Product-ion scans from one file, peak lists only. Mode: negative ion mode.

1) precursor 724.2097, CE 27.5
strong (>30%): 61.9883

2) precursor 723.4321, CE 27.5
strong (>30%): 277.2172 209.1183
medium (5-30%): 278.2207 253.0928 227.1290 210.1216 59.0138
weak (<5%): 83.0502

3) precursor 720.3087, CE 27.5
strong (>30%): 61.9883

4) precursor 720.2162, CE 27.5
strong (>30%): 61.9883

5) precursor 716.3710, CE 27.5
strong (>30%): 61.9883

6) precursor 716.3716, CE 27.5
strong (>30%): 61.9883

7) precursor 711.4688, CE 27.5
strong (>30%): 59.0138
medium (5-30%): 277.2172 61.9883

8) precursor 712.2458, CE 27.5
strong (>30%): 61.9883
medium (5-30%): 649.2505 355.1548 315.1350 59.0138
weak (<5%): 241.0981 203.1079

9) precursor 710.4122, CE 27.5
strong (>30%): 61.9883

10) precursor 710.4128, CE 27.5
strong (>30%): 61.9883
medium (5-30%): 59.0138

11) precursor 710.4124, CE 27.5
strong (>30%): 61.9883

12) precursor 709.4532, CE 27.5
strong (>30%): 277.2171 59.0138
medium (5-30%): 278.2202

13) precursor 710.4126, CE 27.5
strong (>30%): 61.9883
medium (5-30%): 59.0138

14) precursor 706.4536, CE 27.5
strong (>30%): 61.9883

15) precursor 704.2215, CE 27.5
strong (>30%): 61.9883

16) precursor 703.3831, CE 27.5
strong (>30%): 563.1493 171.1025 71.0984 61.9882
medium (5-30%): 597.5065 360.0131 354.1274 249.2824 154.8867 151.1658 109.9324 88.0012 85.0201

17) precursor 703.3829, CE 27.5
strong (>30%): 516.3364 277.2171 206.1420 171.1031 170.8860 78.9590 71.0978 61.9883

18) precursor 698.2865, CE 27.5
strong (>30%): 61.9883

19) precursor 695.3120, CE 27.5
strong (>30%): 695.3115 59.0138
medium (5-30%): 78.9591

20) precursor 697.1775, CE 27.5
strong (>30%): 59.0138

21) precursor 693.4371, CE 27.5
strong (>30%): 59.0138
medium (5-30%): 343.2273 325.2174 196.8949 179.8925 152.9958 116.9286 115.9208 78.9590 61.9883

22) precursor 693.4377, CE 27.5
strong (>30%): 343.2274 325.2169 59.0138
medium (5-30%): 342.2216 326.2222 281.1917 78.9591 61.9883
weak (<5%): 344.2313 307.2065 152.9958

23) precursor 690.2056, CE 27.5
strong (>30%): 628.2126 627.2099
medium (5-30%): 630.2112 552.1964 551.1942 495.1682 481.1519 88.9881 61.9884 59.0139

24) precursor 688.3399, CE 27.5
strong (>30%): 61.9883

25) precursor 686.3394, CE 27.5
strong (>30%): 61.9883

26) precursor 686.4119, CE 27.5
strong (>30%): 61.9883

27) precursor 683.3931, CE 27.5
strong (>30%): 78.9588 61.9883 59.0136
medium (5-30%): 667.3236 455.7439 365.7892 328.7817 296.9456 277.2177 164.1275 71.0880 62.0620 58.8996

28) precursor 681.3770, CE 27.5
strong (>30%): 681.3817 679.2993 295.2274 277.2169 62.0214 61.9883
medium (5-30%): 87.9620 62.9310 59.0637 50.9959

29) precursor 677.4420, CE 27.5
strong (>30%): 59.0138
medium (5-30%): 595.2889 152.9958
weak (<5%): 279.2327 78.9591

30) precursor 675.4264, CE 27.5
strong (>30%): 59.0138

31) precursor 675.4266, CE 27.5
strong (>30%): 59.0139
medium (5-30%): 309.2084 61.9884
weak (<5%): 277.2170

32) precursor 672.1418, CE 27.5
strong (>30%): 609.1461 300.0274 271.0248
medium (5-30%): 610.1486 301.0348 255.0291 243.0295 151.0038

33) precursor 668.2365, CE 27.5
strong (>30%): 61.9883
medium (5-30%): 171.1027
weak (<5%): 277.2175

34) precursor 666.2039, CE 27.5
strong (>30%): 559.2180 355.1549 203.1077 61.9883
medium (5-30%): 560.2212 356.1581 189.0921 177.0921 165.0556 150.0322 134.0374 112.9882 59.0138

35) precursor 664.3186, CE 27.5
strong (>30%): 61.9883

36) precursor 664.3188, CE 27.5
strong (>30%): 61.9883

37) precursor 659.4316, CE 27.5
strong (>30%): 59.0138

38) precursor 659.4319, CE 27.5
strong (>30%): 59.0138
medium (5-30%): 78.9591
weak (<5%): 152.9960 61.9883

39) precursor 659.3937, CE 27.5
strong (>30%): 59.0139
medium (5-30%): 78.9593 61.9884

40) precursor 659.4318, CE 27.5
strong (>30%): 59.0138
medium (5-30%): 78.9590

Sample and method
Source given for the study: Pterocarpus macrocarpus
MS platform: Q Exactive
Title: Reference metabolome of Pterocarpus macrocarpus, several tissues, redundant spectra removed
